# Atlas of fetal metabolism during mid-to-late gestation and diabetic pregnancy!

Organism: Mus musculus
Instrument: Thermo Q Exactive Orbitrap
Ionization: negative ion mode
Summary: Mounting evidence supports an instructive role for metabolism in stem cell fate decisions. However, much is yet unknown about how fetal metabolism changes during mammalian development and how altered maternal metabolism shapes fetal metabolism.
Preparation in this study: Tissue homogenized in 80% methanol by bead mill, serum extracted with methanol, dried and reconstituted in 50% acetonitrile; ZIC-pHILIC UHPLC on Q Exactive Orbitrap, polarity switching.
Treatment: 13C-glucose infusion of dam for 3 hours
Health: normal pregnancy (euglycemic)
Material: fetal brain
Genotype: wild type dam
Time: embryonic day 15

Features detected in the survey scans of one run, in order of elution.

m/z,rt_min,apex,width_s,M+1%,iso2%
294.028,7.22,1.3e5,24,-,-
249.062,7.22,1.2e5,27,-,-
182.936,7.22,1.2e5,59,-,-
334.044,7.22,9.0e4,39,-,-
254.034,7.22,7.1e4,30,-,-
333.060,7.22,5.8e4,12,-,-
310.125,7.22,5.8e4,24,-,-
880.149,7.27,1.7e5,24,-,-
506.124,7.27,1.6e5,21,-,-
125.986,7.27,1.5e5,18,-,-
182.955,7.27,9.0e4,152,-,-
128.006,7.27,7.6e4,24,-,-
88.050,7.27,7.4e4,18,-,-
392.200,7.27,7.3e4,18,-,-
249.074,7.27,6.7e4,15,-,-
207.989,7.27,5.8e4,36,-,-
882.146,7.27,4.9e4,27,-,-
363.073,7.32,2.1e5,15,-,-
761.189,7.32,2.1e5,18,-,-
277.058,7.32,2.0e5,36,-,-
112.987,7.32,1.7e5,46,-,-
749.079,7.32,1.6e5,28,-,-
167.996,7.32,1.5e5,24,-,-
130.044,7.32,1.5e5,21,-,-
130.066,7.32,1.5e5,15,-,-
81.951,7.32,9.0e4,18,-,-
149.985,7.32,8.2e4,24,-,-
93.971,7.32,8.0e4,21,-,-
757.131,7.32,7.9e4,27,-,-
89.036,7.32,7.6e4,21,-,-
202.071,7.32,7.6e4,24,-,-
253.013,7.32,7.2e4,15,-,-
272.999,7.32,7.0e4,33,-,-
767.243,7.32,6.6e4,18,-,-
353.095,7.32,5.1e4,12,-,-
185.075,7.32,5.0e4,36,-,-
335.094,7.37,2.2e5,36,-,-
87.007,7.37,2.0e5,46,-,-
88.017,7.37,1.9e5,21,-,-
248.919,7.37,1.8e5,18,-,-
249.035,7.37,1.8e5,21,-,-
886.203,7.37,1.6e5,21,-,-
76.969,7.37,1.4e5,461,-,-
145.079,7.37,1.3e5,24,-,-
278.998,7.37,1.3e5,37,-,-
337.089,7.37,1.3e5,28,-,-
276.131,7.37,1.2e5,15,-,-
125.964,7.37,1.1e5,18,-,-
319.078,7.37,1.0e5,15,-,-
145.043,7.37,9.8e4,31,-,-
236.004,7.37,7.6e4,39,-,-
321.105,7.37,7.6e4,15,-,-
166.021,7.37,5.9e4,67,-,-
357.027,7.37,5.2e4,24,-,-
253.021,7.37,5.1e4,12,-,-
249.127,7.42,2.1e5,21,-,-
88.061,7.42,1.9e5,18,-,-
793.171,7.42,1.7e5,15,-,-
175.057,7.42,1.7e5,36,-,-
130.101,7.42,1.6e5,21,-,-
874.093,7.42,9.5e4,21,-,-
83.012,7.42,8.2e4,71,-,-
228.080,7.42,7.9e4,24,-,-
596.084,7.42,7.9e4,18,-,-
349.065,7.42,7.7e4,18,-,-
304.078,7.42,6.8e4,15,-,-
143.034,7.42,5.6e4,49,-,-
322.088,7.42,5.3e4,15,-,-
175.965,7.42,5.2e4,27,-,-
73.567,7.42,5.1e4,24,-,-
311.061,7.42,4.8e4,18,-,-
175.054,7.47,2.2e5,31,-,-
149.074,7.47,2.0e5,24,-,-
146.058,7.47,1.6e5,24,-,-
425.053,7.47,1.5e5,18,-,-
382.062,7.47,1.1e5,24,-,-
113.023,7.47,1.1e5,52,-,-
145.041,7.47,1.1e5,30,-,-
238.020,7.47,1.1e5,34,-,-
912.130,7.47,9.1e4,18,-,-
201.020,7.47,7.9e4,27,-,-
131.034,7.47,7.8e4,61,-,-
145.049,7.47,7.3e4,39,-,-
145.083,7.47,6.0e4,27,-,-
751.076,7.47,5.3e4,18,-,-
72.992,7.47,2.9e4,68,-,-
121.039,7.52,1.6e5,21,-,-
522.087,7.52,1.3e5,15,-,-
73.568,7.52,1.0e5,21,-,-
167.042,7.52,9.6e4,21,-,-
125.034,7.52,7.8e4,27,-,-
130.013,7.52,7.6e4,64,-,-
808.169,7.52,7.1e4,12,-,-
155.064,7.52,5.8e4,76,-,-
111.019,7.52,5.0e4,31,-,-
321.045,7.52,4.9e4,24,-,-
85.999,7.52,4.3e4,18,-,-
87.764,7.52,3.1e4,15,-,-
188.103,7.57,1.7e5,15,-,-
766.106,7.57,1.6e5,18,-,-
365.135,7.57,1.1e5,24,-,-
292.058,7.57,6.9e4,24,-,-
341.050,7.57,6.6e4,18,-,-
351.034,7.57,6.4e4,15,-,-
351.233,7.57,6.1e4,18,-,-
150.078,7.57,5.4e4,21,-,-
471.104,7.63,2.0e5,22,-,-
153.035,7.63,1.0e5,12,-,-
254.697,7.63,8.8e4,18,-,-
321.130,7.63,6.5e4,25,-,-
322.021,7.63,6.4e4,21,-,-
174.077,7.63,5.3e4,39,-,-
195.122,7.63,3.8e4,18,-,-
375.037,7.68,2.2e5,37,-,-
556.104,7.68,1.8e5,15,-,-
378.072,7.68,1.6e5,24,-,-
219.069,7.68,1.4e5,21,-,-
174.989,7.68,1.3e5,12,-,-
394.098,7.68,7.0e4,15,-,-
338.081,7.68,3.9e4,21,-,-
91.030,7.68,3.5e4,208,-,-
104.061,7.73,1.8e5,9,-,-
264.109,7.73,1.5e5,21,-,-
150.057,7.73,1.4e5,9,-,-
221.076,7.73,1.2e5,21,-,-
339.084,7.73,1.2e5,21,-,-
220.073,7.73,1.2e5,21,-,-
253.002,7.73,1.2e5,39,-,-
444.171,7.73,1.1e5,24,-,-
366.041,7.73,5.5e4,27,-,-
384.049,7.73,4.2e4,30,-,-
276.110,7.73,3.8e4,15,-,-
173.044,7.73,3.0e4,12,-,-
263.009,7.78,2.0e5,21,-,-
401.056,7.78,1.9e5,27,-,-
481.100,7.78,1.7e5,18,-,-
393.048,7.78,1.5e5,27,-,-
339.063,7.78,1.0e5,18,-,-
130.999,7.78,1.0e5,15,-,-
153.531,7.78,8.1e4,27,-,-
453.072,7.78,7.9e4,15,-,-
182.971,7.78,7.8e4,15,-,-
173.955,7.78,5.0e4,27,-,-
161.056,7.78,4.8e4,18,-,-
225.099,7.78,4.6e4,21,-,-
391.032,7.78,4.4e4,12,-,-
521.131,7.83,2.2e5,15,29,-
272.088,7.83,1.9e5,21,-,-
614.158,7.83,1.9e5,15,44,-
324.084,7.83,1.8e5,15,28,-
328.058,7.83,1.5e5,21,-,-
353.072,7.83,1.2e5,15,-,-
278.033,7.83,9.2e4,42,-,-
129.539,7.83,8.9e4,27,-,-
133.051,7.83,8.7e4,237,-,-
76.519,7.83,8.2e4,24,-,-
380.083,7.83,7.3e4,15,-,-
498.102,7.83,5.9e4,12,-,-
355.078,7.83,5.7e4,15,-,-
328.127,7.83,5.6e4,15,-,-
99.044,7.83,5.4e4,24,-,-
295.093,7.83,5.2e4,15,-,-
135.540,7.83,5.1e4,30,-,-
192.069,7.83,4.6e4,12,-,-
265.020,7.83,4.5e4,30,-,-
143.045,7.83,4.2e4,18,-,-
185.056,7.83,3.9e4,15,-,-
102.044,7.83,3.0e4,18,-,-
105.054,7.83,2.5e4,71,-,-
292.080,7.88,2.2e5,27,-,-
307.114,7.88,1.9e5,21,-,-
306.019,7.88,1.9e5,24,-,-
323.080,7.88,1.6e5,15,-,-
146.037,7.88,1.5e5,18,-,-
151.061,7.88,1.1e5,15,-,-
183.030,7.88,1.1e5,49,-,-
148.044,7.88,8.3e4,31,-,-
281.045,7.88,8.1e4,18,-,-
191.066,7.88,7.4e4,15,-,-
358.090,7.88,5.8e4,12,-,-
306.151,7.88,5.3e4,24,-,-
204.050,7.88,5.0e4,21,-,-
144.065,7.88,4.2e4,15,-,-
306.042,7.88,3.6e4,15,-,-
299.024,7.88,3.6e4,21,-,-
84.044,7.88,3.6e4,15,-,-
218.030,7.88,2.5e4,62,-,-
147.042,7.93,1.9e5,15,-,-
95.960,7.93,1.9e5,12,-,-
305.930,7.93,1.6e5,24,-,-
105.065,7.93,9.5e4,28,-,-
152.001,7.93,8.2e4,15,-,-
819.260,7.93,6.6e4,12,-,-
704.198,7.93,6.6e4,15,-,-
544.166,7.93,6.3e4,12,-,-
289.070,7.93,6.0e4,24,-,-
423.029,7.93,5.0e4,18,-,-
322.068,7.93,4.4e4,12,-,-
313.128,7.93,3.2e4,15,-,-
102.037,7.93,2.9e4,74,-,-
96.993,7.97,2.1e5,28,-,-
244.158,7.97,2.1e5,15,-,-
173.981,7.97,2.1e5,34,-,-
148.098,7.97,1.9e5,18,-,-
147.068,7.97,1.9e5,15,-,-
96.979,7.97,1.9e5,21,-,-
147.095,7.97,1.7e5,15,-,-
146.069,7.97,1.2e5,21,-,-
154.026,7.97,1.1e5,24,-,-
226.048,7.97,9.8e4,24,-,-
361.101,7.97,8.9e4,15,34,-
149.048,7.97,8.6e4,18,-,-
146.033,7.97,8.1e4,18,-,-
295.105,7.97,6.7e4,15,-,-
321.065,7.97,6.4e4,15,-,-
244.111,7.97,6.1e4,18,-,-
182.123,7.97,5.6e4,21,-,-
294.102,7.97,5.5e4,15,-,-
148.076,7.97,5.0e4,15,-,-
214.082,7.97,4.7e4,15,-,-
147.072,7.97,4.6e4,15,-,-
287.101,7.97,4.3e4,18,-,-
72.008,7.97,4.3e4,15,-,-
140.070,7.97,3.8e4,37,-,-
171.065,7.97,2.9e4,12,-,-
102.065,7.97,2.4e4,30,-,-
228.063,8.03,2.0e5,18,-,-
168.027,8.03,1.5e5,28,-,-
98.972,8.03,1.3e5,24,-,-
96.959,8.03,1.3e5,19,-,-
96.972,8.03,1.2e5,21,-,-
548.190,8.03,1.2e5,15,-,-
294.051,8.03,9.7e4,15,-,-
245.056,8.03,9.0e4,21,-,-
659.230,8.03,8.7e4,15,-,-
293.099,8.03,7.8e4,15,-,-
180.951,8.03,7.4e4,31,-,-
478.170,8.03,7.0e4,12,-,-
169.030,8.03,6.5e4,28,-,-
695.243,8.03,6.4e4,15,-,-
167.034,8.03,5.6e4,18,-,-
477.167,8.03,5.4e4,12,-,-
672.207,8.03,5.3e4,21,-,-
96.956,8.03,5.2e4,24,-,-
96.973,8.03,5.0e4,15,-,-
512.177,8.03,4.9e4,18,-,-
138.979,8.03,4.2e4,16,-,-
244.018,8.08,2.1e5,21,-,-
243.956,8.08,2.0e5,21,-,-
244.069,8.08,1.6e5,18,-,-
247.093,8.08,1.2e5,21,-,-
661.237,8.08,1.1e5,15,60,39
146.020,8.08,1.0e5,15,-,-
174.023,8.08,9.9e4,25,-,-
660.233,8.08,8.7e4,15,-,-
476.164,8.08,6.7e4,21,-,-
315.080,8.08,6.7e4,18,-,-
242.079,8.08,6.4e4,24,-,-
170.033,8.08,5.8e4,21,-,-
148.060,8.08,5.8e4,21,-,-
317.087,8.08,5.3e4,21,-,-
181.992,8.08,5.3e4,15,-,-
182.032,8.08,5.0e4,25,-,-
844.301,8.08,4.7e4,15,-,-
149.034,8.08,4.5e4,50,-,-
337.128,8.08,4.3e4,18,-,-
148.027,8.08,4.2e4,18,-,-
316.084,8.08,4.0e4,13,-,-
266.041,8.08,3.4e4,25,-,-
260.088,8.08,2.8e4,13,-,-
166.028,8.13,2.1e5,22,-,-
244.101,8.13,1.8e5,21,-,-
174.054,8.13,1.6e5,25,-,-
343.127,8.13,1.3e5,16,-,-
244.014,8.13,1.1e5,22,-,-
343.090,8.13,1.0e5,19,-,-
397.129,8.13,9.8e4,28,-,-
357.154,8.13,7.9e4,16,-,-
182.085,8.13,5.5e4,22,-,-
267.072,8.13,5.2e4,16,-,-
94.955,8.13,2.4e4,53,-,-
357.106,8.19,2.2e5,19,-,-
178.053,8.19,1.9e5,22,-,-
272.054,8.19,1.1e5,22,-,-
71.012,8.19,9.4e4,22,-,-
96.976,8.19,8.4e4,63,-,-
283.098,8.19,7.5e4,22,-,-
382.099,8.19,5.7e4,22,-,-
532.153,8.19,4.6e4,12,-,-
184.933,8.19,3.7e4,46,-,-
133.026,8.19,3.5e4,16,-,-
296.082,8.19,3.2e4,22,-,-
105.935,8.19,2.6e4,47,-,-
116.045,8.19,2.4e4,16,-,-
321.087,8.19,2.1e4,16,-,-
315.095,8.24,1.7e5,22,26,-
196.021,8.24,7.1e4,25,-,-
142.050,8.24,6.7e4,40,-,-
301.065,8.24,4.4e4,12,-,-
182.930,8.24,3.2e4,74,-,-
74.992,8.24,2.6e4,56,-,-
293.176,8.24,2.1e4,47,-,-
131.034,8.29,1.4e5,19,-,-
132.011,8.29,1.0e5,12,-,-
132.024,8.29,7.3e4,12,-,-
529.119,8.29,6.6e4,12,-,-
236.077,8.29,6.4e4,22,-,-
154.011,8.29,5.8e4,15,-,-
132.070,8.29,5.5e4,25,-,-
329.060,8.29,5.5e4,12,-,-
190.948,8.29,4.5e4,28,-,-
172.957,8.29,3.9e4,41,-,-
374.085,8.29,3.5e4,12,-,-
269.089,8.29,3.4e4,19,-,-
326.110,8.29,3.4e4,12,-,-
354.072,8.34,1.6e5,16,-,-
305.047,8.34,1.5e5,16,-,-
307.054,8.34,1.3e5,16,-,-
306.051,8.34,1.1e5,12,-,-
159.029,8.34,1.0e5,22,-,-
171.031,8.34,7.0e4,19,-,-
318.059,8.34,6.6e4,15,-,-
162.022,8.34,6.2e4,22,-,-
620.136,8.34,5.6e4,12,-,-
341.108,8.34,5.3e4,31,-,-
670.165,8.34,4.9e4,19,-,-
243.098,8.34,4.7e4,19,-,-
357.082,8.34,4.1e4,15,-,-
184.989,8.34,3.1e4,22,-,-
208.046,8.34,2.6e4,37,-,-
94.989,8.34,2.4e4,56,-,-
498.102,8.34,2.3e4,31,-,-
290.033,8.34,2.0e4,12,-,-
162.040,8.39,1.2e5,22,-,-
478.089,8.39,1.1e5,16,-,-
248.983,8.39,1.1e5,16,-,-
182.991,8.39,1.0e5,71,-,-
549.099,8.39,9.5e4,19,-,-
274.104,8.39,9.5e4,19,-,-
659.112,8.39,8.8e4,12,-,-
558.063,8.39,6.7e4,19,-,-
191.048,8.39,6.6e4,38,-,-
206.012,8.39,6.3e4,22,-,-
194.012,8.39,5.8e4,16,-,-
191.026,8.39,3.6e4,22,-,-
472.062,8.39,3.6e4,12,-,-
115.039,8.39,3.4e4,102,-,-
209.062,8.39,3.1e4,28,-,-
144.029,8.39,2.6e4,38,-,-
176.019,8.39,2.4e4,12,-,-
280.103,8.44,2.1e5,22,12,-
427.053,8.44,1.1e5,16,-,-
192.987,8.44,1.0e5,16,-,-
409.042,8.44,9.3e4,16,-,-
224.023,8.44,8.5e4,19,-,-
170.980,8.44,5.5e4,19,-,-
260.023,8.44,5.1e4,25,-,-
170.948,8.44,5.0e4,13,-,-
355.051,8.44,4.1e4,28,-,-
390.981,8.44,3.7e4,25,-,-
304.060,8.44,3.3e4,19,-,-
372.970,8.44,2.6e4,22,-,-
143.070,8.44,2.3e4,25,-,-
408.046,8.44,1.9e4,13,-,-
129.999,8.44,1.6e4,25,-,-
495.041,8.50,1.5e5,16,25,-
598.035,8.50,1.3e5,16,-,-
183.028,8.50,1.1e5,71,-,-
362.031,8.50,1.0e5,16,-,-
191.089,8.50,6.8e4,22,-,-
385.051,8.50,6.4e4,13,-,-
144.005,8.50,5.6e4,25,-,-
498.051,8.50,5.2e4,13,-,-
337.041,8.50,4.8e4,25,-,-
190.951,8.50,4.7e4,31,-,-
393.094,8.50,4.3e4,16,-,-
147.022,8.50,4.1e4,22,-,-
209.110,8.50,3.6e4,19,-,-
425.037,8.50,3.5e4,16,-,-
129.057,8.50,3.5e4,31,-,-
789.139,8.50,3.2e4,13,-,-
294.993,8.50,2.9e4,19,-,-
129.002,8.50,2.9e4,38,-,-
182.974,8.50,2.8e4,31,-,-
95.004,8.50,2.7e4,77,-,-
225.026,8.50,2.5e4,19,-,-
404.990,8.50,2.4e4,13,-,-
208.996,8.50,2.2e4,28,-,-
247.048,8.50,2.1e4,13,-,-
150.993,8.50,1.9e4,13,-,-
166.013,8.55,1.7e5,22,-,-
515.054,8.55,1.6e5,16,-,-
448.003,8.55,1.4e5,16,-,-
628.055,8.55,1.3e5,16,-,-
533.065,8.55,1.2e5,13,45,-
182.937,8.55,1.2e5,13,-,-
232.010,8.55,1.1e5,16,-,-
229.082,8.55,9.3e4,22,-,-
817.109,8.55,9.0e4,13,-,-
182.899,8.55,7.5e4,50,-,-
